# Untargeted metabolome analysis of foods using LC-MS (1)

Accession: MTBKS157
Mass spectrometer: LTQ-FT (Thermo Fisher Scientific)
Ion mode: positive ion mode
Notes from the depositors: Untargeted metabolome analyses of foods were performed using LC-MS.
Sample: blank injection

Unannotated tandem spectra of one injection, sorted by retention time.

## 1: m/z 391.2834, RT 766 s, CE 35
149.0411 [100%], 149.9205 [40%], 167.1227 [22%], 261.1868 [33%], 261.8195 [21%], 278.9047 [53%], 280.0395 [74%], 346.1819 [20%], 346.9221 [17%], 351.2112 [19%]

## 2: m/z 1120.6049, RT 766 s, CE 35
316.7527 [100%], 878.0350 [21%], 878.6398 [57%], 1055.3955 [40%], 1062.1296 [58%], 1082.4819 [50%], 1088.2728 [52%], 1111.7664 [74%]

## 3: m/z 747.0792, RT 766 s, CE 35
217.8754 [72%], 312.6913 [80%], 703.3113 [11%], 719.3572 [100%]

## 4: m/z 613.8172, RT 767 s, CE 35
358.2194 [27%], 546.0248 [30%], 554.3571 [56%], 577.7181 [39%], 578.4605 [38%], 579.0761 [100%], 586.9495 [38%], 588.9040 [74%], 605.3347 [98%]

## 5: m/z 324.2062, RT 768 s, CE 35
268.1628 [100%]

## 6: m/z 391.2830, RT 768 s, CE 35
148.9662 [100%], 149.9418 [62%], 167.0225 [46%], 167.9630 [18%], 260.2573 [16%], 261.1665 [39%], 279.0255 [66%], 280.0759 [85%], 303.1954 [6%], 347.1294 [10%]

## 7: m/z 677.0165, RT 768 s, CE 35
472.9454 [100%], 592.5562 [40%], 607.4727 [46%], 632.9962 [23%]

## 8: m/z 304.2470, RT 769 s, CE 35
199.1979 [14%], 214.1078 [8%], 258.9811 [25%], 261.9363 [6%], 262.9268 [76%], 263.9641 [41%], 277.1134 [17%], 280.7536 [8%], 283.0798 [41%], 287.0804 [100%]

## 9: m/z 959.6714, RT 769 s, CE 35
498.3554 [86%], 695.7710 [61%], 698.5604 [100%]

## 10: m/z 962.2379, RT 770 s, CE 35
796.4518 [15%], 901.9313 [100%], 915.5735 [24%], 943.8049 [42%]

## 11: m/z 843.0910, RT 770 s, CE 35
601.4583 [23%], 663.9575 [22%], 718.9971 [38%], 724.8915 [20%], 767.1512 [18%], 800.7367 [54%], 818.0662 [100%], 822.4653 [37%], 824.7752 [47%]

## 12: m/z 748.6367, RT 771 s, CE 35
469.8441 [64%], 541.8216 [54%], 730.3043 [45%], 731.8652 [100%]

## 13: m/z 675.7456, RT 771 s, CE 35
506.1590 [36%], 630.1448 [12%], 639.9037 [20%], 647.9335 [34%], 654.1395 [81%], 656.9889 [100%], 665.6423 [31%], 666.8945 [82%]

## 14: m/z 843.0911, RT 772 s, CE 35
520.4882 [100%], 826.2787 [58%], 843.0814 [78%]

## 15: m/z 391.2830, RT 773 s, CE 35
149.0512 [67%], 149.9330 [43%], 167.0812 [15%], 167.8586 [19%], 260.9220 [40%], 278.9215 [89%], 279.9070 [100%], 303.8578 [17%], 347.0073 [8%], 375.1142 [19%]

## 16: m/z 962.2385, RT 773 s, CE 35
422.9438 [20%], 472.1081 [47%], 884.5756 [59%], 906.6686 [70%], 917.7798 [80%], 936.4545 [99%], 939.3719 [47%], 953.4048 [100%]

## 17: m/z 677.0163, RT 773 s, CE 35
580.4995 [17%], 638.2975 [100%], 649.6317 [55%], 659.7373 [81%]

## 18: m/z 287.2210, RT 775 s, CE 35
155.9064 [8%], 199.0295 [39%], 215.1584 [12%], 217.0554 [8%], 223.9154 [13%], 231.2181 [16%], 241.0485 [21%], 246.0835 [14%], 269.1339 [100%], 275.7958 [16%]

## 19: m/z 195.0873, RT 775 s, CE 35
110.0389 [4%], 133.0202 [10%], 137.9209 [100%], 171.9418 [5%], 177.1200 [21%]

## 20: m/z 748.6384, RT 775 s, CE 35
310.0952 [100%]

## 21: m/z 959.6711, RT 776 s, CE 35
334.0593 [24%], 457.5161 [38%], 552.9241 [65%], 690.2770 [94%], 816.0808 [68%], 837.4802 [20%], 932.4576 [100%], 941.6541 [83%], 945.5622 [31%]

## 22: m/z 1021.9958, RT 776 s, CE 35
611.8889 [11%], 646.3248 [20%], 666.0812 [23%], 678.1317 [31%], 778.2215 [46%], 871.0715 [8%], 890.1136 [100%], 985.6696 [24%], 990.1331 [12%], 1004.7465 [36%]

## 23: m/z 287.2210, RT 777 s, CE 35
188.9972 [9%], 198.9741 [17%], 222.7600 [13%], 224.8877 [15%], 241.0374 [17%], 245.0906 [9%], 246.1748 [9%], 266.8264 [11%], 269.0914 [100%], 270.0869 [11%]

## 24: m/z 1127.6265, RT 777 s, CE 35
797.5443 [24%], 1090.6610 [100%]

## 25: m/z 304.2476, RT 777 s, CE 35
171.1399 [6%], 182.7960 [5%], 231.9486 [8%], 259.0744 [13%], 262.9965 [45%], 263.9304 [15%], 283.1523 [5%], 286.1475 [48%], 286.8387 [100%], 292.2329 [12%]

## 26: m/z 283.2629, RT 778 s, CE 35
106.9286 [4%], 167.0231 [7%], 187.1563 [5%], 195.0979 [5%], 213.2021 [20%], 239.0280 [20%], 241.0308 [55%], 241.9131 [8%], 247.2379 [36%], 265.2296 [100%]

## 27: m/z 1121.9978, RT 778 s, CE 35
790.0493 [7%], 801.0879 [4%], 878.2163 [11%], 890.0800 [30%], 990.0585 [100%], 991.2006 [20%], 1085.5894 [4%]

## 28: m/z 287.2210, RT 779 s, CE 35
187.0267 [57%], 199.2451 [100%], 213.1703 [33%], 226.8774 [32%], 241.0978 [50%], 245.1509 [20%], 246.0853 [22%], 259.3223 [25%], 269.1272 [27%], 272.8557 [39%]

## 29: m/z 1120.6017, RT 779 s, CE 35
414.5154 [20%], 434.0295 [20%], 746.9719 [100%], 878.2760 [20%]

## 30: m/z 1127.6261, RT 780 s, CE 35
633.1224 [100%]
